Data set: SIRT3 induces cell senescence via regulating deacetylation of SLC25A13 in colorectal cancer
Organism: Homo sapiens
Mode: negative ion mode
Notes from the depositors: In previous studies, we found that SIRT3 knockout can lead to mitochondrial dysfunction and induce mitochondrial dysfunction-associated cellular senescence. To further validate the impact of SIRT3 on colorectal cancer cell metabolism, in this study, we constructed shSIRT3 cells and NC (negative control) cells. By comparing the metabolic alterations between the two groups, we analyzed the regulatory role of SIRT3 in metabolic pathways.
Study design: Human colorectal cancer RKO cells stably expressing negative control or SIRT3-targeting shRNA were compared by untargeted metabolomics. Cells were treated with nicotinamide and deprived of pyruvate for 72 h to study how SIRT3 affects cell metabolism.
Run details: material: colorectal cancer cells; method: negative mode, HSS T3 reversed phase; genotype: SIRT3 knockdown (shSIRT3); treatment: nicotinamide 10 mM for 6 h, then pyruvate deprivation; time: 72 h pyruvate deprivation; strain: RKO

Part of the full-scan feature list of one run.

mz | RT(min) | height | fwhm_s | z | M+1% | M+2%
289.0798 | 3.97 | 5.2e5 | 10 | - | - | -
363.9309 | 3.97 | 5.0e5 | 18 | - | - | -
422.0857 | 3.97 | 4.7e5 | 12 | - | - | -
385.9676 | 3.97 | 4.6e5 | 20 | - | - | -
241.0456 | 3.97 | 4.5e5 | 10 | - | - | -
334.0959 | 3.97 | 4.0e5 | 21 | - | - | -
94.0279 | 3.97 | 3.5e5 | 12 | - | - | -
378.9604 | 3.97 | 2.6e5 | 21 | - | - | -
321.0562 | 3.97 | 2.5e5 | 12 | - | - | -
201.1117 | 3.97 | 2.1e5 | 4 | - | - | -
257.0400 | 3.97 | 2.1e5 | 20 | - | - | -
279.0634 | 3.97 | 2.0e5 | 12 | - | - | -
132.8659 | 3.98 | 2.1e6 | 12 | - | - | -
305.0612 | 3.98 | 1.7e6 | 18 | - | - | -
277.0665 | 3.98 | 1.2e6 | 19 | - | - | -
134.8632 | 3.98 | 1.1e6 | 52 | - | - | -
373.9597 | 3.98 | 9.3e5 | 26 | 1 | 29 | -
383.0564 | 3.98 | 9.0e5 | 16 | - | - | -
490.9159 | 3.98 | 4.5e5 | 24 | - | - | -
608.0281 | 3.98 | 4.4e5 | 16 | - | - | -
365.0455 | 3.98 | 3.9e5 | 11 | - | - | -
349.0511 | 3.98 | 3.8e5 | 19 | - | - | -
536.0465 | 3.98 | 3.5e5 | 9 | - | - | -
273.0355 | 3.98 | 3.1e5 | 13 | - | - | -
260.0594 | 3.98 | 2.8e5 | 21 | - | - | -
126.0177 | 3.98 | 2.1e5 | 7 | - | - | -
108.0436 | 3.98 | 1.9e5 | 23 | - | - | -
152.0334 | 4.00 | 1.9e6 | 25 | - | - | -
244.0581 | 4.00 | 1.7e6 | 23 | - | - | -
289.0497 | 4.00 | 9.5e5 | 24 | - | - | -
576.0174 | 4.00 | 9.1e5 | 20 | - | - | -
319.0768 | 4.00 | 7.5e5 | 24 | 1 | 11 | -
82.0279 | 4.00 | 7.3e5 | 17 | - | - | -
341.0282 | 4.00 | 4.3e5 | 30 | - | - | -
306.0385 | 4.00 | 3.1e5 | 28 | - | - | -
280.0347 | 4.00 | 2.8e5 | 20 | - | - | -
440.9620 | 4.00 | 1.9e5 | 15 | - | - | -
289.0928 | 4.00 | 1.8e5 | 9 | - | - | -
243.0739 | 4.02 | 1.7e6 | 24 | - | - | -
243.0505 | 4.02 | 1.5e6 | 19 | - | - | -
140.0334 | 4.02 | 1.5e6 | 22 | - | - | -
346.9813 | 4.02 | 8.5e5 | 24 | - | - | -
334.9546 | 4.02 | 7.0e5 | 26 | - | - | -
243.1847 | 4.02 | 6.6e5 | 19 | - | - | -
331.0769 | 4.02 | 6.1e5 | 21 | - | - | -
578.0143 | 4.02 | 3.5e5 | 9 | - | - | -
400.9784 | 4.02 | 2.4e5 | 9 | - | - | -
143.8633 | 4.02 | 2.4e5 | 18 | - | - | -
328.0774 | 4.02 | 2.1e5 | 14 | - | - | -
434.1395 | 4.02 | 1.9e5 | 8 | - | - | -
407.8958 | 4.03 | 1.1e6 | 39 | - | - | -
390.9913 | 4.03 | 9.8e5 | 28 | - | - | -
174.9543 | 4.03 | 8.9e5 | 130 | - | - | -
340.9902 | 4.03 | 6.9e5 | 17 | - | - | -
685.9705 | 4.03 | 6.5e5 | 19 | 1 | 35 | -
538.0457 | 4.03 | 6.5e5 | 12 | - | - | -
243.0776 | 4.03 | 6.2e5 | 23 | - | - | -
384.9907 | 4.03 | 5.9e5 | 24 | - | - | -
293.0612 | 4.03 | 5.8e5 | 20 | - | - | -
379.0355 | 4.03 | 4.4e5 | 37 | - | - | -
392.9868 | 4.03 | 4.2e5 | 21 | - | - | -
345.9895 | 4.03 | 3.9e5 | 5 | - | - | -
243.0405 | 4.03 | 3.3e5 | 24 | - | - | -
279.0535 | 4.03 | 2.9e5 | 8 | - | - | -
303.0454 | 4.03 | 2.6e5 | 10 | - | - | -
603.0366 | 4.03 | 2.4e5 | 22 | - | - | -
609.0320 | 4.03 | 2.4e5 | 9 | - | - | -
81.0201 | 4.03 | 2.3e5 | 14 | - | - | -
172.0962 | 4.03 | 2.2e5 | 75 | - | - | -
425.5694 | 4.03 | 2.1e5 | 7 | - | - | -
163.0383 | 4.03 | 1.9e5 | 4 | - | - | -
504.9102 | 4.03 | 1.7e5 | 17 | - | - | -
367.0613 | 4.05 | 6.8e5 | 21 | - | - | -
115.0382 | 4.05 | 6.4e5 | 574 | - | - | -
164.9552 | 4.05 | 1.9e5 | 6 | - | - | -
122.0228 | 4.06 | 1.6e6 | 215 | - | - | -
127.0130 | 4.06 | 1.5e6 | 14 | - | - | -
172.0598 | 4.06 | 2.2e5 | 55 | - | - | -
384.0598 | 4.06 | 1.8e5 | 5 | - | - | -
134.0453 | 4.08 | 1.8e6 | 12 | - | - | -
320.0609 | 4.08 | 6.5e5 | 15 | - | - | -
82.0279 | 4.08 | 5.1e5 | 4 | - | - | -
359.9758 | 4.08 | 4.5e5 | 26 | - | - | -
533.9123 | 4.08 | 2.8e5 | 12 | - | - | -
149.0226 | 4.08 | 2.0e5 | 12 | - | - | -
492.9127 | 4.08 | 1.8e5 | 18 | - | - | -
404.9732 | 4.10 | 5.8e5 | 38 | 1 | 43 | -
379.9512 | 4.10 | 4.5e5 | 42 | - | - | -
394.9443 | 4.10 | 3.1e5 | 12 | - | - | -
302.0505 | 4.10 | 1.9e5 | 8 | - | - | -
103.9183 | 4.13 | 1.0e6 | 13 | - | - | -
507.7956 | 4.13 | 1.8e5 | 199 | - | - | -
96.9677 | 4.16 | 2.0e6 | 15 | - | - | -
320.0906 | 4.16 | 5.2e5 | 16 | - | - | -
312.0477 | 4.16 | 2.1e5 | 40 | - | - | -
336.0856 | 4.18 | 5.7e5 | 19 | - | - | -
509.7951 | 4.21 | 1.7e5 | 56 | - | - | -
196.8928 | 4.23 | 2.4e5 | 82 | - | - | -
96.9677 | 4.24 | 2.1e6 | 55 | - | - | -
191.9306 | 4.24 | 1.7e5 | 10 | - | - | -
117.0174 | 4.26 | 1.7e6 | 50 | - | - | -
180.8979 | 4.26 | 8.2e5 | 79 | - | - | -
217.8641 | 4.26 | 6.7e5 | 55 | - | - | -
258.9147 | 4.28 | 3.9e5 | 68 | - | - | -
236.9284 | 4.28 | 2.4e5 | 25 | - | - | -
299.9178 | 4.28 | 2.0e5 | 69 | - | - | -
197.8063 | 4.31 | 1.7e6 | 51 | - | - | -
211.8725 | 4.31 | 3.3e5 | 237 | - | - | -
96.8356 | 4.31 | 1.8e5 | 12 | - | - | -
205.0338 | 4.31 | 1.8e5 | 48 | - | - | -
199.8034 | 4.33 | 8.8e5 | 45 | - | - | -
123.9445 | 4.33 | 8.4e5 | 92 | - | - | -
157.8612 | 4.33 | 2.5e5 | 57 | - | - | -
136.9079 | 4.33 | 2.4e5 | 77 | - | - | -
170.8690 | 4.33 | 2.2e5 | 73 | - | - | -
188.9475 | 4.33 | 1.8e5 | 74 | - | - | -
103.9183 | 4.34 | 1.2e6 | 14 | - | - | -
242.8862 | 4.34 | 2.2e5 | 58 | - | - | -
309.9868 | 4.34 | 1.8e5 | 11 | - | - | -
303.0822 | 4.36 | 2.2e5 | 18 | - | - | -
118.8978 | 4.36 | 2.0e5 | 79 | - | - | -
141.9107 | 4.36 | 1.7e5 | 75 | - | - | -
297.8258 | 4.38 | 2.7e5 | 66 | - | - | -
210.0617 | 4.38 | 1.8e5 | 14 | - | - | -
182.8950 | 4.39 | 3.1e5 | 75 | - | - | -
338.8290 | 4.41 | 1.9e5 | 78 | - | - | -
225.8959 | 4.44 | 1.1e6 | 69 | - | - | -
215.8670 | 4.44 | 9.3e5 | 58 | - | - | -
146.0440 | 4.44 | 2.4e5 | 32 | - | - | -
186.8960 | 4.44 | 1.9e5 | 67 | - | - | -
122.8922 | 4.46 | 5.2e5 | 65 | - | - | -
195.8092 | 4.49 | 1.3e6 | 51 | - | - | -
190.0705 | 4.49 | 7.7e5 | 29 | - | - | -
197.8882 | 4.49 | 4.7e5 | 74 | - | - | -
146.9641 | 4.49 | 4.5e5 | 72 | - | - | -
222.8284 | 4.49 | 2.8e5 | 56 | - | - | -
224.8255 | 4.49 | 2.7e5 | 56 | - | - | -
209.9174 | 4.49 | 2.2e5 | 82 | - | - | -
214.8785 | 4.53 | 1.9e6 | 80 | - | - | -
207.8352 | 4.53 | 1.1e6 | 55 | - | - | -
243.8981 | 4.54 | 4.8e5 | 62 | - | - | -
187.8718 | 4.54 | 2.4e5 | 61 | - | - | -
124.8893 | 4.54 | 2.0e5 | 59 | - | - | -
197.9008 | 4.56 | 6.5e5 | 69 | - | - | -
216.8753 | 4.56 | 5.8e5 | 86 | - | - | -
213.8695 | 4.56 | 2.5e5 | 74 | - | - | -
627.0832 | 4.58 | 2.0e5 | 14 | - | - | -
511.7901 | 4.60 | 6.0e5 | 206 | - | - | -
340.0569 | 4.60 | 1.8e5 | 8 | - | - | -
416.9917 | 4.60 | 1.7e5 | 13 | 1 | 42 | -
96.8360 | 4.61 | 1.9e5 | 7 | - | - | -
89.0249 | 4.63 | 2.5e5 | 14 | - | - | -
199.8978 | 4.64 | 2.4e5 | 64 | - | - | -
311.8507 | 4.64 | 2.0e5 | 74 | - | - | -
227.8930 | 4.66 | 3.8e5 | 69 | - | - | -
205.8381 | 4.70 | 1.2e6 | 54 | - | - | -
209.8323 | 4.70 | 4.3e5 | 54 | - | - | -
178.9760 | 4.70 | 2.4e5 | 81 | - | - | -
245.8935 | 4.70 | 2.1e5 | 55 | - | - | -
201.8005 | 4.70 | 1.9e5 | 53 | - | - | -
346.0543 | 4.73 | 5.7e5 | 61 | - | - | -
221.9014 | 4.76 | 8.2e5 | 238 | - | - | -
248.9206 | 4.76 | 3.1e5 | 195 | - | - | -
223.8985 | 4.78 | 3.0e5 | 238 | - | - | -
260.0223 | 4.78 | 2.3e5 | 31 | - | - | -
191.9307 | 4.78 | 2.2e5 | 117 | - | - | -
312.1075 | 4.78 | 2.0e5 | 39 | - | - | -
134.0453 | 4.80 | 1.7e6 | 46 | - | - | -
199.8852 | 4.80 | 1.8e5 | 72 | - | - | -
232.8573 | 4.81 | 1.8e5 | 56 | - | - | -
101.0225 | 4.83 | 1.8e6 | 28 | - | - | -
122.0228 | 4.83 | 1.1e6 | 35 | - | - | -
324.8443 | 4.83 | 2.1e5 | 64 | - | - | -
125.0337 | 4.85 | 1.2e6 | 22 | 1 | 6 | -
241.8976 | 4.93 | 9.1e5 | 63 | - | - | -
236.0775 | 4.93 | 2.0e5 | 23 | - | - | -
103.9183 | 4.95 | 1.4e6 | 42 | - | - | -
218.0655 | 4.95 | 1.7e5 | 22 | - | - | -
121.0276 | 4.98 | 1.7e6 | 79 | - | - | -
134.0453 | 4.98 | 1.7e6 | 12 | - | - | -
142.0491 | 5.00 | 9.5e5 | 262 | - | - | -
321.8709 | 5.01 | 1.9e5 | 83 | - | - | -
224.9074 | 5.03 | 4.8e5 | 66 | - | - | -
292.1391 | 5.05 | 2.9e5 | 39 | - | - | -
117.0174 | 5.08 | 1.5e6 | 17 | - | - | -
127.0130 | 5.08 | 1.5e6 | 67 | - | - | -
96.9677 | 5.15 | 1.7e6 | 4 | - | - | -
103.9183 | 5.15 | 1.3e6 | 18 | - | - | -
347.0384 | 5.18 | 5.4e5 | 65 | - | - | -
96.8357 | 5.18 | 2.1e5 | 13 | - | - | -
662.0994 | 5.23 | 2.1e6 | 23 | 1 | 24 | 5
96.9677 | 5.23 | 1.6e6 | 7 | - | - | -
540.0515 | 5.23 | 7.5e5 | 26 | 1 | 20 | -
588.0726 | 5.27 | 2.2e5 | 137 | - | - | -
101.0225 | 5.38 | 1.8e6 | 9 | - | - | -
117.0174 | 5.38 | 1.4e6 | 7 | - | - | -
214.0706 | 5.40 | 2.8e5 | 25 | - | - | -
160.0055 | 5.42 | 2.6e5 | 28 | - | - | -
362.0493 | 5.44 | 9.7e5 | 64 | - | - | -
700.0300 | 5.45 | 3.0e5 | 27 | - | - | -
